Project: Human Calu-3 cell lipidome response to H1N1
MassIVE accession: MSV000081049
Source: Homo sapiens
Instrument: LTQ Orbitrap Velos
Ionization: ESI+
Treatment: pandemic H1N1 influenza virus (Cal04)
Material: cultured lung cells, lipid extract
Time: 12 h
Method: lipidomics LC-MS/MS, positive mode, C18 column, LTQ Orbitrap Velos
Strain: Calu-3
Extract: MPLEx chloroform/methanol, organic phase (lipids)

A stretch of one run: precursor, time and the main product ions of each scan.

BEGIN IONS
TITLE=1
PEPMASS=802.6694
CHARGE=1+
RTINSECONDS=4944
785.6008 33
784.6992 140
742.3760 32
661.6442 26
183.9664 999
END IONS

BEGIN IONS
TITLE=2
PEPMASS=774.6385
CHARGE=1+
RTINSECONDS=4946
757.7202 36
756.5555 109
731.6389 122
714.4587 26
700.4072 20
654.5665 24
183.9694 999
END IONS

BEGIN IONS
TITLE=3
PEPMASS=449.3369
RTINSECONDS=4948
389.2512 335
366.1917 333
329.8254 317
298.1482 314
266.9843 999
265.9806 463
250.0493 303
224.9766 546
222.9763 306
206.9670 375
170.1911 297
168.7925 291
149.0237 483
109.1015 303
END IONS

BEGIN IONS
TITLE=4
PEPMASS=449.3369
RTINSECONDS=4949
433.3317 86
432.2235 407
431.2976 999
419.8376 69
413.2800 65
407.1336 208
393.1603 63
391.0792 297
390.0985 110
389.1430 442
309.2864 85
291.1631 175
290.2303 135
142.1320 108
END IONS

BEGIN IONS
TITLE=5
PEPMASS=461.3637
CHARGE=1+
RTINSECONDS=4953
461.3582 999
459.1870 63
444.2345 309
443.3607 597
417.3458 49
405.3546 65
403.2543 158
401.0492 259
387.2284 48
321.1877 57
307.1541 80
303.2250 145
289.0486 137
141.1173 107
END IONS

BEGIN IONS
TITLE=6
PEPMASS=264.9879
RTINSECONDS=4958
264.9869 787
247.9721 40
224.9788 111
223.9780 419
222.9765 999
221.9925 83
END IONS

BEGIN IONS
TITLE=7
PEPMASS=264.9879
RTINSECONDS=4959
248.1800 91
247.2884 999
246.2218 198
237.2551 128
229.2339 166
222.1537 107
221.0880 96
219.1338 138
218.2288 114
207.1358 341
205.1431 231
181.0334 101
145.1031 73
123.1673 71
END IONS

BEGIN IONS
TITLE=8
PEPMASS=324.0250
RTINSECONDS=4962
307.2393 75
306.2391 167
305.3279 115
288.3416 29
280.2547 37
278.2358 22
268.0912 20
266.1740 28
264.9979 524
263.9459 999
END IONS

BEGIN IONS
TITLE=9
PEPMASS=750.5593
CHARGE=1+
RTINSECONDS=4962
400.9964 99
399.9967 53
398.9934 54
387.2909 113
361.2740 45
207.9670 23
203.1782 21
186.0779 70
185.0768 184
184.0732 999
121.1017 24
END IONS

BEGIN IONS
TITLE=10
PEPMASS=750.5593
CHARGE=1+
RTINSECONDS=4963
732.2131 999
720.9894 120
707.3669 368
706.3591 165
705.4850 126
692.0402 332
690.7289 266
668.3363 114
618.4988 129
611.3210 108
566.6766 110
364.2470 174
185.1502 163
184.0241 757
END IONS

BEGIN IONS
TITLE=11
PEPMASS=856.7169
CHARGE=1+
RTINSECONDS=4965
839.6788 23
797.7545 42
183.9824 999
END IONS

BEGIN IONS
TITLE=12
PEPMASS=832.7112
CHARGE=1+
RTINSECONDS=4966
815.7529 60
814.5740 182
788.4889 48
774.7504 62
773.7448 41
772.6244 50
707.0444 49
650.0209 55
576.8430 47
535.5461 37
354.9741 43
186.0573 83
185.0320 186
184.0488 999
END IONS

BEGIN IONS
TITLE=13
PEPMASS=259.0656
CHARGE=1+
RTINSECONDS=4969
242.1632 275
241.1228 999
231.0560 206
230.2343 85
224.2061 131
217.1006 415
203.1651 156
201.1420 155
198.9978 503
185.0913 171
163.0882 91
159.1713 119
157.0109 186
153.1155 114
END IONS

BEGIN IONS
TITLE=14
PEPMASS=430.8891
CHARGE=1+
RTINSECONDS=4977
413.2618 45
320.9326 999
318.9298 539
210.9822 37
208.9010 101
END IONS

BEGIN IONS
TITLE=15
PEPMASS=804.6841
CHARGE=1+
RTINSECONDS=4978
787.7303 44
786.7472 95
783.0223 22
761.5227 65
746.6042 27
745.6519 43
621.5663 35
591.4559 75
184.0166 999
END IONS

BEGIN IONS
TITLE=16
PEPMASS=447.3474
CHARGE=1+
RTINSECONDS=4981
431.3608 22
430.3941 41
428.9779 33
387.1701 24
307.1392 333
289.0978 999
149.1030 51
141.0896 653
99.1044 64
END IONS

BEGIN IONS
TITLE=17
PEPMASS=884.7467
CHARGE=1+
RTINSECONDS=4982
884.7518 387
867.5154 56
866.7113 112
855.9861 28
826.7679 27
825.8033 50
824.7126 28
698.2792 29
628.6927 56
600.8690 23
599.9993 32
491.4268 25
185.0027 39
183.9824 999
END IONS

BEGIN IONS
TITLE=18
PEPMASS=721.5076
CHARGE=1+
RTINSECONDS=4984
704.5093 232
703.5387 303
702.8833 241
685.3656 123
684.7610 114
662.5237 128
661.5947 122
660.8925 185
636.1132 133
597.6732 185
595.4972 127
516.0728 144
397.0826 111
183.9418 999
END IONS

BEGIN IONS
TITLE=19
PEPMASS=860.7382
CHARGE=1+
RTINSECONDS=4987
843.6024 289
842.7034 291
830.5737 68
816.8019 115
802.2074 118
800.5729 70
775.2513 85
773.7075 153
760.6418 76
744.7550 91
736.7780 83
675.8705 119
184.9702 323
184.0067 999
END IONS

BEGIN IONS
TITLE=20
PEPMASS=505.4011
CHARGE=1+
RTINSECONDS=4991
497.7066 66
496.8299 329
488.2971 327
487.3870 999
469.4745 94
463.2915 95
462.3771 68
461.5168 68
459.3546 59
447.3347 122
446.2053 59
445.1242 515
417.4482 68
347.2513 67
END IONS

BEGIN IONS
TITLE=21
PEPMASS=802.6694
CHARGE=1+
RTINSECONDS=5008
793.5839 23
785.6635 23
784.6704 139
767.6923 22
766.6836 22
759.5104 49
742.4644 36
619.5616 25
574.5314 27
546.4419 40
184.9995 27
184.0091 999
END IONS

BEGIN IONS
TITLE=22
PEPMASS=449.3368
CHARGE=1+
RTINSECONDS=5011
432.3813 573
431.3297 999
407.2273 110
406.1516 200
403.2043 68
391.2175 354
390.0929 131
389.1533 580
361.2968 60
309.3039 180
291.2237 143
290.2544 161
179.0467 91
142.1662 118
END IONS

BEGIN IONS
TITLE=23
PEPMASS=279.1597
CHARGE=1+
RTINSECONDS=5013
261.2505 999
247.1568 180
243.1646 148
236.1519 531
233.1077 854
221.1653 302
193.0602 264
191.1943 302
166.9787 522
165.0578 104
137.1072 232
135.1067 246
109.0607 156
97.0895 276
END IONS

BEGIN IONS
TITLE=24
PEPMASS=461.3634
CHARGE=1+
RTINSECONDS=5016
452.5509 86
444.3506 271
443.2667 999
425.3781 111
405.3896 135
403.3051 449
402.2474 103
401.1361 376
387.3476 176
307.2897 153
303.0811 205
289.1320 302
141.1633 243
99.0785 80
END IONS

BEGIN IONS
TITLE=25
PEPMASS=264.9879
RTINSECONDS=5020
264.9869 796
247.9719 42
224.9786 151
223.9780 484
222.9765 999
221.9925 81
END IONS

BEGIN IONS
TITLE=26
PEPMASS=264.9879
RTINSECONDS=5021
248.1385 119
247.2675 999
246.2315 517
221.0463 130
220.1383 146
219.1766 119
207.1086 312
181.0441 377
167.1691 146
164.9655 79
153.0476 89
151.0687 90
149.0186 265
135.1006 122
END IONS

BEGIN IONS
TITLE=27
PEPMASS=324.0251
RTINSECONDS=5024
314.7795 21
307.1194 102
306.1585 169
305.2401 132
303.0386 42
282.2511 33
280.9930 29
280.3129 32
278.0727 21
277.2837 39
264.9755 417
263.9352 999
263.1970 51
247.1497 21
END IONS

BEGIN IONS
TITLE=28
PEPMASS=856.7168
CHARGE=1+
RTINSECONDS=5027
839.5122 29
838.6355 35
797.7544 41
673.6836 37
599.5768 21
592.5887 36
183.9955 999
END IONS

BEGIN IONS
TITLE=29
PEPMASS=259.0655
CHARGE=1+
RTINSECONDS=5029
242.1323 254
241.1349 999
240.2832 147
231.0396 279
217.0399 397
215.1591 96
203.1555 146
199.0621 306
175.1577 83
171.0539 71
159.1268 111
156.9475 85
147.0165 64
137.0372 74
END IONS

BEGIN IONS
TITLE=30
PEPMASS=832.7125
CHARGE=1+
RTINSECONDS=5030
824.5135 36
823.6768 31
822.3875 25
815.6598 64
814.5579 104
808.0417 23
773.4333 36
772.6262 45
745.5786 25
594.5442 23
548.4937 27
186.0557 56
185.1314 95
184.0318 999
END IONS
